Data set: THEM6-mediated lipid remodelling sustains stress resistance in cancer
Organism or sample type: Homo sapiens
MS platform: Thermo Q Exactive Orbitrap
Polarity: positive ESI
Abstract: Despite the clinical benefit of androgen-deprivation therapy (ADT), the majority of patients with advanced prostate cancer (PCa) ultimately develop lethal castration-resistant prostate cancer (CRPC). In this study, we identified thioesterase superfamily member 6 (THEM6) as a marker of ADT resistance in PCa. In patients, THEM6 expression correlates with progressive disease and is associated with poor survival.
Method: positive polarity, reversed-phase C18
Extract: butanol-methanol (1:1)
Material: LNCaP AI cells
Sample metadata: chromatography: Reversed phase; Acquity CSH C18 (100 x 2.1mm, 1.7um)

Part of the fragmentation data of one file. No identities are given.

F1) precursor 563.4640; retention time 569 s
strong (>30%): 563.4667
medium (5-30%): 507.5193 209.9220 128.0375

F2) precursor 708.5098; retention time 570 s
strong (>30%): 663.4534 607.3872 551.3271 495.2672
medium (5-30%): 623.1523 567.0089 502.5132 460.7719 347.7752 185.1258 116.9591

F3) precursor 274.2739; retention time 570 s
strong (>30%): 274.2742
weak (<5%): 244.7199 181.9186 157.0427 56.0598

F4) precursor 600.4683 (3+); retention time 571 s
strong (>30%): 415.2544 404.8482 386.8360
medium (5-30%): 600.4620 284.8890 177.1122 133.0859
weak (<5%): 1255.6285 1132.1296 551.6722 502.8286 317.0081 301.2404 257.4133 245.6642

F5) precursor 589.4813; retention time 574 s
strong (>30%): 589.4827
medium (5-30%): 381.1389 372.3403 101.9917 86.8701

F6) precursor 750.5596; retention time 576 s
strong (>30%): 88.1122

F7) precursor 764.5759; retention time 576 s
strong (>30%): 102.1280
weak (<5%): 518.4808 516.0417 285.7274 270.2764 201.9211 60.0810 60.0592 54.0284

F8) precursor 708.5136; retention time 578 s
strong (>30%): 663.4506 607.3884 551.3315 495.2629
medium (5-30%): 531.3705 330.3469 207.9891

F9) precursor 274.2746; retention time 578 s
strong (>30%): 274.2743
weak (<5%): 256.2625 215.8382 198.2285

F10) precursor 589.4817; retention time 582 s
strong (>30%): 589.4806
medium (5-30%): 370.4818 266.5857 112.9506 91.3749 70.5497

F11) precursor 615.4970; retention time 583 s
strong (>30%): 615.4970
medium (5-30%): 402.0924 321.9528 144.9714 125.1537

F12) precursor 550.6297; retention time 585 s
strong (>30%): 550.6294

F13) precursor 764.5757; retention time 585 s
strong (>30%): 102.1279
weak (<5%): 576.9768 513.5723 420.4280 358.2789 235.0835 204.1540 119.9333

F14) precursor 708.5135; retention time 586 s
strong (>30%): 663.4514 607.3915 551.3287
medium (5-30%): 495.2647 250.9450 236.2808 165.8707 50.0749

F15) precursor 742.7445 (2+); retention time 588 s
strong (>30%): 546.7894 528.7786 510.7662
medium (5-30%): 223.0657
weak (<5%): 669.5806 664.2136 644.7625 598.2995 509.7820 492.7596 441.8881 415.8794 307.5423 236.3454 183.3239 143.3103 135.8844 105.0481

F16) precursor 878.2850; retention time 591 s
strong (>30%): 237.0795
medium (5-30%): 311.0992
weak (<5%): 534.6537 292.3015 71.8917

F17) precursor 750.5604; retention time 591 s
strong (>30%): 88.1122

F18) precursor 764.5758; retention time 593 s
strong (>30%): 102.1279
weak (<5%): 760.0467 655.5097 253.1431 211.1499 101.0343 75.9680

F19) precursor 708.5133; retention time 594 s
strong (>30%): 663.4495 607.3937 551.3288 495.2642
medium (5-30%): 543.6654 245.8729 162.9395 114.1493 65.9341

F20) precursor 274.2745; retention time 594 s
strong (>30%): 274.2742
weak (<5%): 76.0358 60.0901

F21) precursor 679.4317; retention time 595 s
strong (>30%): 511.2447
medium (5-30%): 455.1826
weak (<5%): 95.9859 53.9968

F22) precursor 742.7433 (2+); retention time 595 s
strong (>30%): 546.7903 528.7788 510.7693
medium (5-30%): 429.0914 223.0638
weak (<5%): 644.7638 546.9342 448.8110 426.8320 404.8517 300.0210 255.4115 216.3546 133.2651 121.5276 107.6946

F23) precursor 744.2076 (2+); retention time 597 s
strong (>30%): 548.7532 429.0887 359.0283 299.0618
medium (5-30%): 744.2018 530.7386 503.1082 415.0346 355.0713 341.0193 281.0514 239.0956 225.0431 221.0852 167.0562 149.0453
weak (<5%): 1100.0294 1064.3513 911.5696 613.9090 542.3647 349.5072 226.9362 136.2724

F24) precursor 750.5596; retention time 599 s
strong (>30%): 88.1122

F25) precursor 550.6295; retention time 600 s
strong (>30%): 550.6292
weak (<5%): 110.2704 96.2112 91.3751 91.1114 64.3363 50.5201

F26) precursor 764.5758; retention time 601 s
strong (>30%): 102.1279
weak (<5%): 731.7294 680.5705 616.1104 581.2308 467.9987 341.1703 277.3040 238.9969 230.9153 188.1851 80.8837 66.9348 59.0495

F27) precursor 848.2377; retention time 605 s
strong (>30%): 237.0795
weak (<5%): 543.4184 379.7583 207.0251 135.8209 134.0537 106.9806

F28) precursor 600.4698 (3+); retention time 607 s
strong (>30%): 415.2540 404.8478
medium (5-30%): 386.8366 284.8887 177.1117 133.0856
weak (<5%): 1617.5957 753.7954 736.4070 600.4706 502.8225 466.7963 340.8438 240.7990 164.9292 150.0324

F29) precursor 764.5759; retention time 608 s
strong (>30%): 102.1279
weak (<5%): 531.3149 362.2683 180.2163 90.1206 67.0498

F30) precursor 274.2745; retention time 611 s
strong (>30%): 274.2742
weak (<5%): 88.9770 58.0138

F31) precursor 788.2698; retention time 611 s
strong (>30%): 237.0795
medium (5-30%): 311.0989
weak (<5%): 543.6210 337.7167 138.0242 127.1060

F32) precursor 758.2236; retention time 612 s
strong (>30%): 415.0360 359.0287 299.0615
medium (5-30%): 503.1059 429.0881 355.0711 344.9774 341.0176 281.0508 239.0959 225.0432 221.0840 167.0552 149.0454 73.0471
weak (<5%): 546.6027 289.9201 289.8776 285.0105 91.0572

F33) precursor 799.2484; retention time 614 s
strong (>30%): 59.0608
weak (<5%): 91.3662

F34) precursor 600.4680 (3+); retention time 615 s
strong (>30%): 415.2545 404.8474 386.8366
medium (5-30%): 284.8891 177.1121 133.0862
weak (<5%): 1449.5587 1240.7290 768.6251 602.4868 600.4700 502.8248 382.8663 344.4139

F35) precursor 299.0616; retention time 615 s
strong (>30%): 299.0618
medium (5-30%): 281.0511
weak (<5%): 180.8991 154.0100 104.9609

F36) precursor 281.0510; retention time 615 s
strong (>30%): 281.0508
medium (5-30%): 266.9984 265.0201 239.0951 221.0840
weak (<5%): 277.8739 149.0228 94.8922 91.0569 73.0460 60.9529

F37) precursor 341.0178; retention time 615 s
strong (>30%): 341.0174 299.0619 73.0470
medium (5-30%): 324.9865 281.0510 91.0575

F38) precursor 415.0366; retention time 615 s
strong (>30%): 415.0371 344.9766 119.0857 91.0575 73.0469
medium (5-30%): 355.0684 326.9659
weak (<5%): 258.9088 139.0325 120.9668 86.0914

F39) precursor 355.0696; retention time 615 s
strong (>30%): 355.0703 285.0099 103.0754 91.0575 73.0470
medium (5-30%): 267.0000 256.8896
weak (<5%): 303.0246 288.3566 274.9006 104.0790 59.0496

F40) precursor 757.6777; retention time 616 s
strong (>30%): 415.0367 359.0284 355.0698 299.0617 281.0509
medium (5-30%): 503.1078 429.0887 344.9767 341.0178 285.0096 239.0949 225.0429 221.0844 167.0555 149.0450 91.0574 73.0469
weak (<5%): 475.0032 326.9652 295.1035 223.0635 147.0656
